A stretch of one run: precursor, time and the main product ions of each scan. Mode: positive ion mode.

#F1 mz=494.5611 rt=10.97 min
weak [0-20%]	107.0841	109.1029	240.1958	254.1442	256.2540	258.2794	270.3157	282.3099	308.3278	310.3110	350.3779	392.3821	404.3795	478.5367	479.4612	492.4316
strong [20-100%]	124.1095	184.1306	244.2593	254.2839	268.2966	272.2902	378.4084	422.3981	423.3974	478.4577	492.5480	494.5594

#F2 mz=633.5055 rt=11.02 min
weak [0-20%]	107.0884	125.0698	132.1067	168.1098	179.1361	189.1267	208.0964	208.8829	248.1725	259.2032	263.2194	268.2585	286.3340	319.2075	319.2430	320.3344	323.2514	342.3286	343.1198	348.3353	351.2540	466.5271	510.5600	514.4679	514.5491
strong [20-100%]	264.2685	631.4976	633.5058

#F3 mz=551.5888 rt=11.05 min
weak [0-20%]	119.9958	167.1061	268.2651	337.2863	351.2019	425.2167	494.5566	548.5826
strong [20-100%]	165.1639	226.2538	241.1947	254.2831	255.2907	264.2653	266.2778	268.2979	269.2941	270.2796	282.3130	283.2600	283.3173	296.3279	311.2885	490.5497	492.5479	493.5559	510.5569	535.5651

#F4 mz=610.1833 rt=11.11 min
weak [0-20%]	147.0673	150.0465	165.0842	167.0928	174.1501	181.0056	221.0818	266.9934	268.3085	280.7332	283.2570	286.3126	300.0650	339.2890	373.0810	400.9825	415.0332	416.0283	607.5580	607.5754
strong [20-100%]	239.0928	281.0482	282.3162	285.0106	299.0585	355.0681	356.0717	357.0628

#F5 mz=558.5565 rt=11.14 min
strong [20-100%]	123.0918	130.1008	137.0572	179.1059	226.9492	244.2597	254.2522	258.2779	269.2491	271.2824	280.2599	283.2831	289.2903	290.1768	292.1953	297.2774	299.2993	300.2911	311.2946	355.2127	377.1716	441.4022	504.3702	511.3994	538.4608	555.5536	556.5530	558.5552

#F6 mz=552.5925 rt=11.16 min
weak [0-20%]	118.0926	157.0934	174.9423	177.0494	252.2724	266.2739	283.3140	296.3320	306.2926	311.2918	323.3309	330.3064	340.3571	380.4358	506.5584	511.5791	535.5506	549.6195
strong [20-100%]	254.2799	264.2695	268.2968	270.2714	282.3122	492.5450	493.5542	534.5533	550.6000	550.6307

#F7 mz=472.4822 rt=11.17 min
weak [0-20%]	98.0956	113.0580	116.0730	117.0687	122.0943	136.0601	163.1453	172.1141	181.0874	216.2500	217.1087	226.2541	229.1910	255.2730	280.3020	286.3282	287.1698	288.1341	320.9653	339.1369	340.3191	381.1457	470.3116	470.3671
strong [20-100%]	358.3305	469.5401	470.5410	472.4831

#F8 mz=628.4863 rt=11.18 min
weak [0-20%]	97.0708	162.0961	177.1105	189.0927	232.0927	263.1595	279.1787	283.2792	327.2431	341.3119	343.0955	372.2185	436.4950	494.8471	510.5575	560.6084	561.8470	562.4968	565.5568	569.2788	582.4883	624.0433	626.0761	626.5040	626.5730	626.6707
strong [20-100%]	560.4995	561.4974

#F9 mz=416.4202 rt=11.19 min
weak [0-20%]	95.0659	97.1041	118.0876	123.0817	135.0004	161.0903	163.1481	187.0779	188.1126	198.1176	202.9851	205.1091	212.2508	255.1178	265.2599	268.2958	279.1189	299.1234	307.2542	321.1938	334.3150	345.3342	360.1811	373.2816	413.1139	414.1732	414.2258
strong [20-100%]	416.4225

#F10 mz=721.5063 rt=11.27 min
weak [0-20%]	155.1172	166.0050	167.9779	213.0750	247.1520	263.2348	282.2809	286.3257	302.2166	319.2209	334.3019	365.1889	466.5294	467.5246	467.5532	517.5464	523.5060	580.5636	627.5270	664.4585	673.3577	685.4329	685.5349
strong [20-100%]	184.0735	185.0761	663.4554	719.5312	719.8199

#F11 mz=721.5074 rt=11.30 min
weak [0-20%]	160.1286	185.0694	264.2680	282.2742	305.2863	310.3156	336.2931	361.2620	375.2755	387.1092	391.2702	495.2752	553.3340	578.5297	609.4128	627.5392	686.4526	719.5395	719.6619	719.8309
strong [20-100%]	184.0728	551.3285	552.3335	607.3922	608.3959	663.4528	664.4536	685.4382

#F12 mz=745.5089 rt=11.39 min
weak [0-20%]	164.0012	185.1026	197.0072	207.0943	265.2394	308.2786	310.3168	326.2900	361.2653	475.1512	552.3876	553.3458	566.5432	604.5281	606.5635	606.6281	607.3897	607.5672	609.3865	663.4589	663.6872	685.4355	687.5379	742.7305
strong [20-100%]	184.0736	605.5472	608.4041	686.4504

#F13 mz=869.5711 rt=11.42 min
weak [0-20%]	124.0851	125.0897	147.0548	148.0865	149.0708	150.0673	165.1145	166.0955	173.1446	186.0771	190.0951	204.1191	204.1441	205.0022	205.1061	206.1333	208.1470	209.1578	210.0919	212.0494	249.8978	618.5817	686.4578	745.4076	808.4914
strong [20-100%]	207.1227	208.1063	209.1041

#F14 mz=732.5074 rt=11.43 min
weak [0-20%]	93.0845	98.0688	121.1001	124.9986	185.0779	246.2220	283.1806	308.2151	308.3198	331.1695	337.2605	337.2933	340.2790	469.5077	495.2615	538.5970	607.3949	629.4969	633.6335	663.4445	671.5651	688.5845	706.4455	728.6183
strong [20-100%]	184.0715	687.4451	688.4491	689.4512

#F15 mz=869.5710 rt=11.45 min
weak [0-20%]	93.0573	124.0842	149.0726	150.0678	150.0854	150.1024	165.1098	166.0903	175.1113	202.1381	203.1159	204.0858	204.1136	204.1436	205.1047	206.1219	206.1517	207.1566	207.9952	208.1622	209.1349	210.1031	210.1112	211.1059	317.1954
strong [20-100%]	207.1222	208.1071	209.1037

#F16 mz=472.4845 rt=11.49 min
weak [0-20%]	125.0823	129.0506	133.1062	149.0178	168.0958	172.1040	188.1180	199.2132	229.1462	240.2832	264.9556	273.3009	315.0986	345.1458	349.6737	407.3040	424.2059	425.3080	429.3810	431.3385	433.2035	455.2492	469.5088	470.2632	470.3112	470.5650
strong [20-100%]	470.3684	472.4826

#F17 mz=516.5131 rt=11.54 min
weak [0-20%]	105.0696	118.0827	120.9667	122.1040	124.0877	163.1466	173.1262	177.0473	227.0939	235.1325	256.2988	261.2940	264.2639	277.0818	280.2643	280.3076	282.2729	299.1939	323.0439	335.3101	357.1652	452.4019	472.4400	474.3618	500.4956	513.4974
strong [20-100%]	513.5757	514.5346

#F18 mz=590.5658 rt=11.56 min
weak [0-20%]	95.0879	98.0866	166.0976	207.1285	264.2652	282.3149	284.2857	296.2545	306.2810	307.2805	309.3085	311.2345	323.2764	324.3243	332.2486	357.2931	421.2087	443.4196	459.2054	504.4038	529.4462	536.5737	541.1237	575.4987	584.2591	587.3433
strong [20-100%]	588.4965	590.5689

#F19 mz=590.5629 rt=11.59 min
weak [0-20%]	124.0890	133.0813	135.0054	137.1248	138.1042	148.9843	160.8814	176.0728	264.2598	282.3091	287.2385	306.2737	307.2732	308.2892	323.3055	325.3175	340.3586	370.9281	381.0969	383.0865	460.5465	529.1011	531.4678	551.3337	587.4901	588.5590
strong [20-100%]	588.4990	590.5640

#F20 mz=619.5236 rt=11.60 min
weak [0-20%]	90.9824	95.0872	121.0884	124.0883	125.0867	131.1525	166.0889	209.1258	251.0887	280.3092	298.2985	307.1880	309.3030	313.2101	335.2971	339.2840	339.3499	352.3658	370.3531	380.2969	536.5610	547.5345	557.4548	559.4559	560.4831	601.5355	617.5033
strong [20-100%]	619.5228

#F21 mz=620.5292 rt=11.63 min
weak [0-20%]	118.0844	125.0758	129.0667	152.1037	242.2815	249.1399	259.1284	331.9499
strong [20-100%]	95.0913	124.0863	134.0937	168.1244	232.1355	264.2622	284.2896	285.1934	286.3057	323.2034	496.5343	503.3617	522.5864	559.5057	577.4243	617.4788	618.4690	618.5157	618.5958	620.5299

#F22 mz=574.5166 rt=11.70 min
weak [0-20%]	135.0793	138.0972	166.0945	171.9428	202.0097	215.0029	243.2109	259.1286	270.2277	274.1173	291.2211	311.3018	312.2982	361.2217	432.3528	452.4892	466.4571	496.5215	497.4122	515.3952	533.4541	537.4562	548.4691	571.6038	572.5274	572.5651
strong [20-100%]	536.5707	574.5182

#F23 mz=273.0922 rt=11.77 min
weak [0-20%]	105.0713	109.0781	117.0607	131.0618	145.0770	148.0871	150.0712	151.0978	151.1443	157.0667	157.1813	162.0990	168.0653	172.0848	173.0819	174.1027	175.0645	189.1148	190.1224	203.1414	214.1119	231.1258	233.1120	254.1447	271.1500
strong [20-100%]	107.0592	149.0684	230.1373

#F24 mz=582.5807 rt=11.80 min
weak [0-20%]	139.1106	173.1519	206.9931	209.1754	252.2638	286.3195	297.1369	297.3357	321.1628	347.1664	521.4606	537.5146	539.5822	542.5795	543.5895	549.5103	561.5331	562.5983	579.6715	580.6088
strong [20-100%]	264.2662	282.2742	282.3092	298.3068	311.2903	520.5738	579.3482	582.5797

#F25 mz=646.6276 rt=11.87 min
weak [0-20%]	109.0804	109.1053	110.0715	121.0652	123.0436	136.1166	191.0063	233.1912	264.2292	280.2970	282.2779	292.2947	297.2503	363.3411	381.0276	494.5803	525.4653	537.5753	575.5331	582.5873	598.6111	632.6068	643.5826	644.5351	644.6166
strong [20-100%]	264.2670	536.5728	646.6281

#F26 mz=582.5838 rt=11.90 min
weak [0-20%]	132.0994	138.1046	142.0975	191.1853	193.0065	253.1102	264.2662	292.1556	296.3568	300.3159	312.3015	313.2012	339.2749	349.2335	492.5544	521.3213	536.5744	543.5862	580.3565	580.5779
strong [20-100%]	252.2649	254.2809	298.3080	299.3207	311.2906	520.5803	521.5949	582.5809

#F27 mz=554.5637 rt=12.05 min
weak [0-20%]	181.0800	226.2489	235.2473	254.2836	255.2945	264.2693	265.2661	267.2833	268.2943	269.3005	283.3203	285.2974	296.3240	339.1600	354.2204	436.4999	464.5056	465.4824	516.4996	534.5569	536.6033	537.5845	552.6044
strong [20-100%]	282.3094	492.5471	494.5646	495.5709	554.5662

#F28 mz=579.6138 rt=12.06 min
strong [20-100%]	125.0269	192.1119	201.1570	221.2326	254.2752	256.2630	272.3032	282.3093	284.3025	286.3147	296.3331	298.3074	299.3093	310.3036	311.2911	312.3070	316.3319	352.3596	372.3495	492.5510	520.5790	521.5870	522.5791	533.3524	536.5746	537.5773	562.5502	576.5615

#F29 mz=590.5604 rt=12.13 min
weak [0-20%]	124.0866	125.1384	173.0762	177.0901	182.9579	203.1757	254.2908	259.0554	259.1322	262.2005	264.2615	280.3004	281.3331	284.2984	296.2414	342.8870	385.2808	473.2574	494.5559	495.5702	531.5007	541.3907	545.5663	574.6509	587.4965	587.6043	588.5543
strong [20-100%]	590.5640

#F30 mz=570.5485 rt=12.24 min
weak [0-20%]	119.0829	125.1276	138.0954	139.1158	191.1827	230.9810	236.0266	237.1060	243.9378	254.2725	284.2635	300.2894	301.2839	312.2991	313.2895	318.3130	399.3420	439.1810	462.3505	464.5064	465.5273	482.3535	527.4857	567.6220	568.5821
strong [20-100%]	283.2648	311.2946	452.4914

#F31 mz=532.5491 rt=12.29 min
weak [0-20%]	95.0879	98.0748	124.0828	132.0702	134.0169	167.1421	181.0837	209.1043	247.0808	252.9998	255.1260	270.3236	280.9172	281.1005	284.2957	308.2921	331.0938	360.1321	486.3875	486.9620	489.3206	511.4919	529.5510	530.5477	530.5951
strong [20-100%]	485.3972	530.1006	532.5486

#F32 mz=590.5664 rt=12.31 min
weak [0-20%]	118.0933	124.0866	151.0785	216.9197	240.2596	264.2622	281.2931	282.3055	305.1995	307.3076	309.2913	325.2661	332.3203	333.2958	495.5758	511.4501	520.4313	524.1795	587.5265	587.6193	588.4120	588.5946	588.6343
strong [20-100%]	308.2936	325.3121	326.3197	588.5323	590.5638

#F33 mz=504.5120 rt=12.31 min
weak [0-20%]	95.0876	123.0921	124.0868	135.0010	135.1119	139.0827	154.9341	175.1432	177.0187	217.0632	219.1035	233.0911	240.2780	279.0437	280.3404	291.1232	322.3363	349.2070	375.2832	405.2622	427.3622	457.2469	458.3528	459.2982	472.2677	501.5069	502.5099
strong [20-100%]	504.5108

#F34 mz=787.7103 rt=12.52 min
weak [0-20%]	113.1306	136.0865	148.0833	185.0714	227.1415	251.1371	279.0836	298.2967	325.1729	338.2792	340.2864	353.0663	353.2755	363.2844	437.3946	494.5662	526.3346	591.5942	643.6801	672.6053	685.4102	746.4922	784.6393	784.7264	785.5626	785.6534
strong [20-100%]	184.0726	787.7108

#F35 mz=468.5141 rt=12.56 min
weak [0-20%]	95.0529	125.0786	132.1044	172.1416	185.0697	211.1270	224.1408	226.2535	240.2696	241.2693	242.2485	242.2840	244.2600	254.2809	255.2856	256.2964	258.2777	265.9128	266.2824	279.1207	282.3091	287.1553	298.7403	401.2311	450.5005	451.4999
strong [20-100%]	466.5314	468.5142

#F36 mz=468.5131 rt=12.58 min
weak [0-20%]	97.1007	124.0890	130.1603	135.0097	138.1000	151.1496	214.2522	237.0996	240.2658	242.2824	244.2640	245.2718	252.2696	256.2605	258.2741	259.2798	267.2921	268.3036	284.3290	288.1970	299.2176	312.3177	321.2420	349.1963	450.4991
strong [20-100%]	254.2824	466.5356	468.5116

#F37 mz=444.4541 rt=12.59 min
weak [0-20%]	110.0898	118.0827	162.1906	165.1305	181.0767	184.0839	207.8927	217.9254	219.1509	249.0311	287.3034	295.1535	314.1554	316.0080	323.1439	341.2110	374.3754	377.2822	379.1989	397.3063	400.2519	401.3543	441.0782	441.4206	441.4749	442.3526	442.4102
strong [20-100%]	444.4570

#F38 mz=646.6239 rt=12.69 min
weak [0-20%]	123.1201	139.0796	149.0209	158.9652	173.1328	190.0888	197.0695	200.1991	252.2776	253.0863	262.2506	281.1516	282.2733	283.2822	286.3013	292.3032	361.2657	403.3334	446.4312	585.5090	587.5265	588.5131	602.6323	643.5707	644.5645	644.6232	646.6218
strong [20-100%]	264.2654

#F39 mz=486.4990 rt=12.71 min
weak [0-20%]	98.0702	111.1136	113.0561	118.0885	125.0912	137.1314	162.9983	163.1405	193.1384	197.0865	207.0182	219.0673	237.1503	242.9282	247.2416	259.0895	283.0852	286.3153	301.9701	323.2564	431.1868	439.0614	444.4304	482.5075	484.2470	484.3870	484.4570
strong [20-100%]	486.4977

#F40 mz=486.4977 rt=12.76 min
weak [0-20%]	94.0647	120.0778	121.1032	137.1315	158.9630	166.0974	175.0322	181.1575	182.1140	208.0609	209.1433	232.0717	247.1387	264.2704	267.1414	277.2690	284.3344	286.3290	306.2900	370.1086	383.4128	385.2523	440.9884	460.0468	470.4362	483.4210	484.4487
strong [20-100%]	486.5040

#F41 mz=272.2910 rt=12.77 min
weak [0-20%]	106.0455	106.0680	118.0585	123.0411	123.1161	124.0858	131.0914	144.0826	146.0555	149.0739	149.0919	150.1034	151.0953	162.0483	175.0683	190.1169	214.1039	226.0906	229.1317	231.1394	232.1083	240.1420	270.0837
strong [20-100%]	107.0612	148.0844	150.0688	172.0835	230.1378

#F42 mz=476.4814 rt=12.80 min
weak [0-20%]	97.1004	121.1018	124.0830	135.0054	151.0685	193.0859	203.0989	220.1696	224.2322	243.0961	257.1483	259.2853	266.2814	287.1676	291.1566	312.3318	318.1876	334.3485	335.1742	343.2215	345.1762	364.0267	383.2109	383.2498	419.2672	427.3039	430.3708
strong [20-100%]	476.4803

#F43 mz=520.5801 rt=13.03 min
weak [0-20%]	123.1182	161.1284	213.0976	231.0884	240.2630	252.2780	254.2789	264.2653	265.2758	268.2968	282.2778	282.3053	294.1762	295.1863	298.3095	315.1767	385.1743	407.3126	466.4993	474.3942	489.5289	490.3166	506.5676	517.4319	518.4254	518.4897	518.5588
strong [20-100%]	520.5794

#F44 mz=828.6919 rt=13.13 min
weak [0-20%]	165.1136	168.1104	247.2420	264.2697	265.2727	282.2735	305.2092	306.2763	339.2882	444.3431	494.5738	510.5623	525.3713	619.6177	627.6650	632.6076	649.6312	807.5724	810.6838	825.6055	825.6486	828.6832
strong [20-100%]	166.0951	184.0705	185.0762	630.6150	631.6153	648.6266

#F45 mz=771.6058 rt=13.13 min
weak [0-20%]	120.9628	165.0154	185.1188	192.0128	196.0946	262.1716	341.3088	389.1369	479.1909	493.3853	530.8030	605.5559	627.4011	628.5419	629.5360	633.5156	709.5068	710.5028	711.5411	725.5002	729.5065	768.8182	769.3551
strong [20-100%]	164.0059	184.0712	260.1624	768.5646	771.6127

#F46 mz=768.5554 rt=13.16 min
weak [0-20%]	120.9733	124.0906	125.0046	146.9827	198.9750	203.1779	206.8898	257.1352	332.8413	490.6511	511.5654	563.5784	631.5853	707.4869	709.5057	728.5717	766.5396	766.5820
strong [20-100%]	164.0073	184.0723	207.9921	260.1622	261.1671	577.5260	625.5144	627.5312	628.5346	768.5593

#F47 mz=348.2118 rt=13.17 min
weak [0-20%]	107.0880	137.0782	149.0886	150.0806	151.1418	154.9239	159.0836	163.1003	164.0257	165.1107	189.1128	190.0963	195.0661	202.1085	215.0816	222.1148	231.1374	247.1328	251.0988	251.1555	292.1038	304.0644	346.2186	348.2115
strong [20-100%]	148.0861	206.1382	230.1370	248.1456

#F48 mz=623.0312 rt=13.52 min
strong [20-100%]	100.9937	204.0833	216.9194	216.9926	223.2006	273.2689	282.0134	314.2004	348.8129	357.0063	381.2873	384.8357	398.3520	415.9647	447.0255	448.0516	449.1379	452.8827	478.9827	480.1494	488.8922	489.9653	502.7871	512.9341	539.9907	584.7569	587.9195	623.0294

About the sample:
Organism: Homo sapiens
Acquired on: maXis
Material: cystic fibrosis sputum
Treatment: culture in medium at set pH
Clinical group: cystic fibrosis
Dose: pH 5.5
Study: WinCF pH Experiment Dec 2015
